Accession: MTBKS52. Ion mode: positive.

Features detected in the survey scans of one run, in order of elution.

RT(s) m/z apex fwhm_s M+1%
889 472.473 2.0e1 5 -
889 540.567 5.5e1 3 -
890 113.016 5.6e1 5 -
890 620.605 5.2e1 5 -
890 495.466 4.4e1 4 -
890 115.969 9.3e0 5 -
891 626.536 1.1e1 4 -
891 494.464 5.8e1 3 -
891 481.462 2.1e1 7 -
892 522.508 8.1e1 4 -
892 510.507 7.4e1 3 -
892 464.431 2.8e1 4 -
893 158.969 2.5e1 3 -
893 533.471 2.1e1 4 -
893 645.611 1.8e1 5 -
893 714.666 1.1e1 4 -
894 518.467 4.3e1 5 -
894 648.732 1.6e1 6 -
894 550.526 8.3e1 5 -
894 608.618 5.7e1 4 -
894 674.638 3.0e1 4 -
894 114.025 1.8e1 6 -
894 690.630 1.5e1 4 -
895 497.484 3.1e1 4 -
895 282.275 2.6e1 3 -
896 564.535 6.6e1 6 -
896 607.591 3.2e1 7 -
896 172.982 1.3e1 3 -
897 100.016 4.3e1 3 -
897 553.561 3.5e1 3 -
897 513.519 3.0e1 4 -
897 274.902 1.5e1 4 -
897 530.484 3.8e1 5 -
897 581.563 3.2e1 4 -
897 533.494 2.7e1 6 -
898 566.569 8.3e1 7 -
898 534.497 7.8e1 4 -
898 588.554 5.8e1 6 -
898 666.690 2.3e1 5 -
898 243.886 7.1e1 9 -
898 628.622 2.7e1 4 -
899 589.537 3.2e1 5 -
899 286.905 3.1e1 5 -
900 592.580 8.4e1 6 -
900 578.575 8.2e1 5 -
900 478.430 3.2e1 5 -
900 512.527 6.1e1 6 -
900 140.960 2.3e1 4 -
901 154.970 3.1e1 3 -
901 313.896 2.8e1 5 -
901 589.552 2.6e1 3 -
901 594.595 6.7e1 5 -
901 145.961 5.9e1 6 -
901 624.639 5.3e1 5 -
902 568.574 6.0e1 5 -
902 144.983 5.6e1 6 -
902 572.522 4.1e1 5 -
902 551.553 5.2e1 3 -
902 654.654 3.3e1 3 -
902 680.738 1.4e1 5 -
903 156.996 3.0e1 5 -
903 115.965 2.5e1 5 -
903 719.669 1.6e1 4 -
904 614.546 3.8e1 3 -
904 498.502 6.1e1 4 -
904 101.510 3.7e1 3 -
904 495.481 3.5e1 4 -
904 466.426 3.5e1 5 -
905 590.556 5.5e1 3 -
905 504.448 3.9e1 4 -
905 632.614 5.6e1 4 -
905 563.524 3.5e1 4 -
905 666.690 3.0e1 6 -
905 140.956 2.0e1 4 -
906 113.966 3.7e1 8 -
906 146.983 2.9e1 6 -
906 659.627 1.9e1 5 -
907 604.573 6.9e1 5 -
907 523.504 6.2e1 6 -
907 158.966 3.6e1 8 -
908 546.505 7.3e1 6 -
908 440.433 2.2e1 5 -
909 145.958 7.0e1 6 -
909 518.469 5.0e1 4 -
909 101.011 3.5e1 23 -
909 195.994 2.2e1 6 -
909 114.016 3.9e1 7 -
909 111.280 2.7e1 12 -
910 658.628 5.0e1 5 -
910 696.642 2.2e1 5 -
910 140.955 1.7e1 3 -
911 284.917 6.1e1 7 -
911 498.501 6.0e1 4 -
911 454.433 2.9e1 5 -
911 573.507 2.4e1 4 -
911 493.424 1.4e1 3 -
911 586.546 5.9e1 6 -
911 487.377 1.5e1 4 -
912 100.014 7.4e1 20 -
912 646.633 7.4e1 3 -
912 110.522 2.5e1 15 -
912 172.982 2.3e1 7 -
912 452.419 2.0e1 5 -
912 675.714 2.3e1 5 -
913 413.295 3.6e1 5 -
913 635.613 3.2e1 7 -
913 594.604 8.0e1 4 -
913 144.986 7.9e1 5 -
913 547.488 4.4e1 3 -
913 516.442 3.1e1 6 -
913 103.959 2.3e1 6 -
914 618.596 7.8e1 5 -
914 610.625 7.2e1 4 -
914 549.535 5.4e1 6 -
914 528.519 3.7e1 8 -
914 286.909 3.4e1 4 -
914 703.685 1.4e1 5 -
914 494.474 7.8e1 3 -
914 605.582 4.6e1 3 -
915 142.992 5.2e1 5 -
915 113.966 3.6e1 4 -
916 636.644 7.7e1 5 -
916 640.593 2.1e1 4 -
916 101.503 2.0e1 4 -
917 537.512 5.8e1 4 -
917 492.467 5.0e1 4 -
917 115.966 2.8e1 5 -
917 698.727 1.8e1 4 -
917 602.572 7.8e1 6 -
918 549.514 6.1e1 5 -
918 481.465 2.6e1 2 -
919 436.369 1.7e1 4 -
919 648.647 6.9e1 5 -
919 103.956 2.0e1 5 -
920 482.475 7.0e1 5 -
920 574.530 7.8e1 4 -
920 468.459 5.5e1 6 -
921 512.534 7.6e1 3 -
921 506.478 7.4e1 3 -
922 513.521 4.4e1 4 -
922 101.510 4.3e1 8 -
922 113.966 3.5e1 9 -
922 115.971 2.9e1 9 -
923 630.609 7.2e1 9 -
923 575.534 4.7e1 7 -
923 601.553 4.2e1 4 -
923 675.658 3.4e1 5 -
923 457.338 1.8e1 5 -
924 146.985 4.7e1 6 -
924 673.646 3.2e1 5 -
925 660.658 7.2e1 3 -
925 142.993 3.3e1 5 -
925 483.452 2.4e1 3 -
925 551.536 6.9e1 5 -
925 495.492 3.3e1 4 -
925 102.095 1.8e1 5 -
926 639.640 4.2e1 4 -
926 103.957 2.5e1 4 -
926 646.614 8.3e1 4 -
926 100.011 5.9e1 7 -
927 581.573 6.8e1 4 -
927 537.524 7.4e1 5 -
927 642.581 4.9e1 5 -
928 593.598 7.5e1 7 -
928 492.461 5.8e1 7 -
929 553.554 7.5e1 9 -
929 513.526 3.7e1 5 -
929 677.652 3.6e1 10 -
930 645.587 3.3e1 4 -
930 145.959 4.9e1 6 -
931 654.589 3.6e1 3 -
931 706.716 2.4e1 3 -
932 144.983 8.4e1 5 -
932 690.697 4.5e1 5 -
932 466.442 4.4e1 4 -
932 688.655 4.2e1 4 -
932 158.969 3.5e1 8 -
932 100.014 5.1e1 10 -
932 731.712 2.1e1 6 -
932 716.643 1.9e1 6 -
933 649.645 5.3e1 7 -
933 589.542 5.1e1 4 -
933 597.622 4.3e1 4 -
933 114.016 2.7e1 3 -
933 102.084 2.1e1 6 -
933 693.696 2.1e1 3 -
933 558.501 6.8e1 5 -
933 145.963 5.5e1 4 -
933 185.989 2.8e1 7 -
933 115.967 1.8e1 5 -
934 484.481 7.4e1 5 -
934 558.511 6.2e1 5 -
934 626.560 4.2e1 4 -
934 470.464 3.7e1 4 -
934 496.493 8.1e1 4 -
935 551.540 8.0e1 3 -
935 686.656 5.2e1 4 -
935 657.625 3.3e1 6 -
935 708.719 1.9e1 6 -
935 614.566 7.8e1 7 -
935 609.618 6.1e1 7 -
935 480.440 3.9e1 5 -
935 421.331 2.1e1 5 -
936 241.892 2.8e1 8 -
937 644.609 6.9e1 4 -
937 635.626 5.9e1 5 -
937 569.591 5.7e1 7 -
937 572.517 7.5e1 4 -
937 676.685 7.0e1 3 -
938 549.515 7.1e1 3 -
938 483.489 2.3e1 5 -
938 660.641 8.3e1 18 -
938 680.686 4.5e1 5 -
938 408.347 2.8e1 4 -
938 469.489 2.2e1 5 -
939 663.678 5.1e1 3 -
939 547.507 5.0e1 6 -
939 714.690 3.4e1 5 -
939 790.634 1.6e1 4 -
940 607.598 6.9e1 4 -
941 541.549 6.6e1 5 -
941 707.684 2.1e1 4 -
941 506.473 6.9e1 11 -
941 591.561 6.7e1 4 -
941 482.468 5.8e1 4 -
941 385.333 5.2e1 5 -
941 687.709 2.0e1 5 -
942 704.707 3.8e1 5 -
942 494.476 7.6e1 7 -
942 454.432 3.0e1 4 -
942 683.644 2.6e1 5 -
943 666.664 4.5e1 4 -
943 547.484 4.4e1 7 -
943 500.466 2.3e1 5 -
943 682.627 3.3e1 5 -
943 113.966 2.6e1 5 -
943 454.438 2.4e1 3 -
944 100.014 4.3e1 5 -
944 615.564 4.1e1 4 -
944 495.470 3.8e1 4 -
944 481.461 2.9e1 4 -
944 101.011 1.9e1 3 -
944 623.633 6.8e1 4 -
944 716.670 2.8e1 6 -
944 110.524 1.7e1 3 -
944 457.323 1.4e1 5 -
945 537.517 6.9e1 6 -
945 511.511 6.1e1 5 -
945 643.623 2.9e1 6 -
946 146.978 4.8e1 5 -
946 546.495 7.9e1 3 -
946 661.656 4.6e1 6 -
946 527.512 2.6e1 5 -
947 642.582 6.0e1 4 -
947 480.462 5.6e1 10 -
947 485.313 2.9e1 4 -
947 641.570 2.7e1 4 -
948 549.528 7.9e1 8 -
948 113.016 6.5e1 5 -
948 573.486 3.8e1 5 -
948 523.551 3.6e1 4 -
949 605.595 8.3e1 4 -
949 145.959 4.3e1 4 -
949 615.594 4.0e1 6 -
949 102.091 2.2e1 5 -
950 674.656 6.8e1 6 -
950 146.980 5.5e1 5 -
951 684.646 4.8e1 4 -
951 521.471 4.2e1 4 -
951 530.486 3.8e1 3 -
951 601.544 3.3e1 5 -
951 508.485 8.5e1 5 -
953 690.674 5.5e1 3 -
953 714.698 3.9e1 5 -
953 611.639 5.3e1 3 -
953 558.516 5.2e1 4 -
953 145.950 2.9e1 6 -
953 756.763 1.5e1 3 -
954 113.020 6.6e1 4 -
954 484.489 6.1e1 7 -
954 114.016 2.4e1 7 -
954 637.647 5.3e1 3 -
955 635.630 6.0e1 5 -
955 112.521 5.5e1 5 -
955 645.619 5.2e1 4 -
955 667.600 1.8e1 4 -
955 704.692 5.7e1 11 -
955 640.558 4.3e1 4 -
956 658.610 8.3e1 6 -
956 572.526 6.5e1 5 -
956 730.772 2.2e1 4 -
956 546.511 8.5e1 5 -
956 112.518 5.3e1 11 -
956 504.465 3.9e1 3 -
957 591.576 8.0e1 6 -
957 443.313 2.7e1 5 -
958 664.680 8.2e1 4 -
958 589.551 6.6e1 4 -
958 101.510 2.4e1 6 -
958 712.654 3.2e1 6 -
959 482.473 5.7e1 10 -
959 430.940 2.0e1 5 -
959 494.479 6.9e1 3 -
959 663.673 4.4e1 4 -
959 492.466 3.6e1 3 -
960 146.983 6.3e1 11 -
960 518.477 5.8e1 5 -
960 705.696 2.9e1 4 -
961 678.684 7.6e1 4 -
961 677.659 4.6e1 4 -
961 397.294 5.7e1 8 -
961 113.019 5.0e1 4 -
962 551.544 8.2e1 6 -
962 565.564 7.6e1 4 -
962 609.595 7.6e1 5 -
962 549.501 5.9e1 4 -
962 146.979 5.6e1 6 -
962 103.956 3.3e1 5 -
962 284.293 2.2e1 5 -
963 626.603 7.0e1 5 -
963 226.956 6.8e1 6 -
963 647.622 6.6e1 3 -
964 570.582 5.6e1 5 -
964 485.360 2.4e1 5 -
964 738.750 1.8e1 5 -
964 686.652 5.3e1 5 -
965 572.524 6.9e1 4 -
965 504.450 3.5e1 9 -
966 689.651 3.8e1 4 -
966 470.476 3.6e1 5 -
966 339.326 2.6e1 4 -
966 508.494 8.4e1 8 -
966 660.643 8.2e1 2 -
966 518.475 4.8e1 5 -
966 140.995 4.6e1 7 -
967 496.489 8.3e1 10 -
968 511.494 3.9e1 5 -
968 743.721 2.1e1 5 -
968 600.555 7.2e1 7 -
968 690.692 6.3e1 3 -
968 612.643 5.6e1 3 -
968 537.504 5.1e1 4 -
968 701.685 3.2e1 5 -
968 726.681 3.1e1 5 -
969 649.638 7.2e1 4 -
969 635.632 7.6e1 4 -
969 541.546 5.6e1 8 -
969 549.527 5.3e1 6 -
969 714.670 4.5e1 7 -
970 672.629 6.8e1 3 -
970 642.588 6.3e1 3 -
970 142.984 3.0e1 3 -
970 471.339 2.5e1 6 -
970 609.622 8.0e1 5 -
970 555.553 7.4e1 6 -
970 430.912 4.2e1 3 -
971 553.558 8.0e1 4 -
971 539.539 7.4e1 9 -
971 686.663 7.2e1 4 -
971 186.978 5.7e1 5 -
971 730.693 3.8e1 7 -
971 478.423 2.5e1 5 -
971 706.544 1.9e1 5 -
971 683.618 1.8e1 4 -
972 718.668 2.8e1 5 -
972 529.503 1.7e1 5 -
972 609.605 8.2e1 5 -
973 631.592 5.9e1 3 -
973 531.423 4.3e1 5 -
974 520.485 7.3e1 12 -
974 487.400 3.3e1 7 -
974 640.612 6.2e1 3 -
975 605.569 7.3e1 3 -
975 573.523 4.3e1 4 -
975 659.572 2.7e1 5 -
975 102.094 2.5e1 4 -
976 556.590 6.3e1 4 -
976 670.634 5.8e1 5 -
976 103.956 3.6e1 7 -
976 613.541 2.0e1 4 -
976 672.653 7.6e1 6 -
976 141.000 4.0e1 6 -
976 458.471 2.1e1 4 -
977 146.987 5.9e1 6 -
977 694.690 3.6e1 7 -
977 711.702 2.1e1 6 -
977 498.499 6.3e1 3 -
977 110.019 4.6e1 5 -
977 112.514 2.3e1 3 -
978 508.485 8.1e1 9 -
978 407.313 4.1e1 4 -
979 614.572 7.3e1 5 -
979 456.425 1.5e1 3 -
979 551.526 6.3e1 5 -
979 537.899 1.3e1 5 -
980 553.564 6.7e1 5 -
980 523.479 4.7e1 5 -
980 102.086 3.9e1 8 -
980 139.992 3.2e1 7 -
980 504.448 2.9e1 5 -
